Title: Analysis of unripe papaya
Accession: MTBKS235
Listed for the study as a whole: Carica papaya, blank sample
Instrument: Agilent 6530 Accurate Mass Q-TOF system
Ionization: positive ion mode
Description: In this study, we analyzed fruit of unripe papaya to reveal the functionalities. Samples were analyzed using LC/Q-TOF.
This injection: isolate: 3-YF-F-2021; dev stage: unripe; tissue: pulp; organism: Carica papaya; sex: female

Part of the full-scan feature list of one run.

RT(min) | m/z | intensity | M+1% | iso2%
31.67 | 298.181 | 5.5e3 | - | -
31.74 | 295.225 | 8.6e3 | 23 | -
31.78 | 330.262 | 6.3e3 | - | -
32.00 | 326.376 | 5.1e3 | - | -
32.02 | 259.189 | 1.3e4 | 17 | -
32.12 | 389.109 | 1.1e4 | - | -
32.12 | 297.080 | 1.1e4 | 30 | -
32.12 | 223.062 | 4.3e3 | - | -
32.12 | 371.099 | 2.0e4 | 33 | 24
32.12 | 390.110 | 5.0e3 | - | -
32.13 | 163.074 | 2.3e4 | - | -
32.13 | 374.194 | 5.9e3 | 31 | -
32.14 | 360.179 | 5.9e3 | - | -
32.14 | 343.152 | 1.6e4 | 23 | -
32.15 | 163.129 | 6.1e3 | - | -
32.17 | 163.131 | 5.3e3 | - | -
32.34 | 340.392 | 8.4e4 | 26 | 4
32.35 | 430.386 | 2.1e4 | 30 | 7
32.51 | 228.231 | 5.7e4 | 15 | -
32.56 | 273.183 | 1.0e4 | 21 | -
32.62 | 297.240 | 6.2e3 | - | -
32.67 | 149.022 | 1.2e5 | 8 | 1
32.67 | 205.085 | 7.2e4 | 13 | 2
32.67 | 317.113 | 4.7e3 | - | -
32.67 | 279.158 | 2.3e5 | 16 | 2
32.68 | 301.139 | 6.9e3 | - | -
32.87 | 400.375 | 4.8e3 | 38 | -
33.03 | 418.293 | 6.8e3 | - | -
33.05 | 312.361 | 2.6e4 | 23 | 4
33.14 | 922.010 | 2.0e4 | 22 | -
33.15 | 650.438 | 1.2e4 | 38 | 11
33.20 | 662.440 | 5.5e3 | - | -
33.29 | 254.248 | 1.1e5 | 17 | -
33.30 | 370.200 | 2.0e4 | 24 | -
33.32 | 644.491 | 4.9e3 | 41 | 15
33.47 | 600.464 | 5.3e3 | 36 | 13
33.50 | 300.990 | 5.5e3 | - | -
33.52 | 242.246 | 6.7e3 | - | -
33.57 | 369.123 | 5.5e3 | 28 | -
33.58 | 556.439 | 6.8e3 | 34 | -
33.60 | 254.246 | 1.4e4 | - | -
33.70 | 512.413 | 8.6e3 | 32 | -
33.78 | 239.127 | 6.8e3 | - | -
33.80 | 783.568 | 4.3e3 | - | -
33.80 | 468.387 | 9.3e3 | 29 | -
33.82 | 782.565 | 8.4e3 | - | -
33.91 | 424.361 | 1.1e4 | - | -
33.91 | 242.246 | 4.6e3 | - | -
33.93 | 461.283 | 4.5e3 | - | -
33.94 | 441.186 | 7.6e3 | 25 | -
33.95 | 403.231 | 9.3e4 | 21 | 4
33.95 | 361.219 | 4.7e3 | 22 | -
33.95 | 434.272 | 2.1e4 | 25 | -
33.95 | 329.158 | 1.7e4 | - | -
33.95 | 425.212 | 1.3e4 | 26 | 6
34.01 | 306.264 | 5.5e3 | - | -
34.03 | 380.335 | 1.4e4 | 30 | -
34.03 | 289.236 | 1.1e4 | 22 | -
34.04 | 363.308 | 4.7e3 | - | -
34.06 | 336.311 | 2.2e4 | 26 | -
34.06 | 319.282 | 1.0e4 | 29 | -
34.08 | 281.265 | 1.0e4 | - | -
34.10 | 280.262 | 5.4e4 | - | -
34.10 | 304.248 | 1.1e4 | - | -
34.10 | 199.168 | 1.4e4 | 16 | -
34.10 | 111.116 | 5.1e3 | - | -
34.13 | 287.220 | 9.3e3 | - | -
34.14 | 275.256 | 9.1e3 | - | -
34.14 | 292.283 | 6.4e3 | - | -
34.25 | 388.391 | 1.6e4 | 31 | 6
34.32 | 547.278 | 1.2e4 | 37 | 9
34.32 | 507.255 | 7.1e3 | - | -
34.32 | 520.267 | 4.7e3 | 42 | 10
34.32 | 489.224 | 4.2e4 | 31 | 8
34.33 | 506.251 | 2.2e4 | - | -
34.37 | 339.230 | 7.0e3 | - | -
34.39 | 280.262 | 1.4e4 | 25 | -
34.52 | 445.117 | 5.4e3 | - | -
34.52 | 463.128 | 4.4e3 | - | -
34.54 | 340.391 | 6.8e4 | 24 | 4
34.58 | 268.262 | 2.6e4 | 19 | -
34.73 | 352.317 | 6.9e3 | - | -
34.88 | 177.126 | 6.6e3 | 20 | -
34.88 | 357.240 | 4.5e3 | - | -
34.97 | 438.375 | 4.3e3 | - | -
35.11 | 350.324 | 4.8e3 | - | -
35.20 | 239.127 | 5.8e3 | - | -
35.24 | 257.265 | 2.2e4 | 11 | -
35.25 | 256.262 | 1.2e5 | - | -
35.35 | 498.294 | 5.1e3 | 37 | -
35.35 | 398.230 | 3.9e5 | 25 | 4
35.35 | 149.022 | 2.3e4 | 10 | -
35.35 | 436.185 | 7.4e3 | - | -
35.35 | 456.283 | 2.8e4 | 31 | -
35.35 | 420.212 | 9.4e3 | - | -
35.65 | 368.423 | 5.6e5 | 27 | 4
35.74 | 958.640 | 5.6e3 | 64 | 27
35.80 | 563.548 | 3.4e4 | 37 | 9
35.80 | 161.059 | 4.9e3 | - | -
35.80 | 282.278 | 7.8e5 | 19 | 2
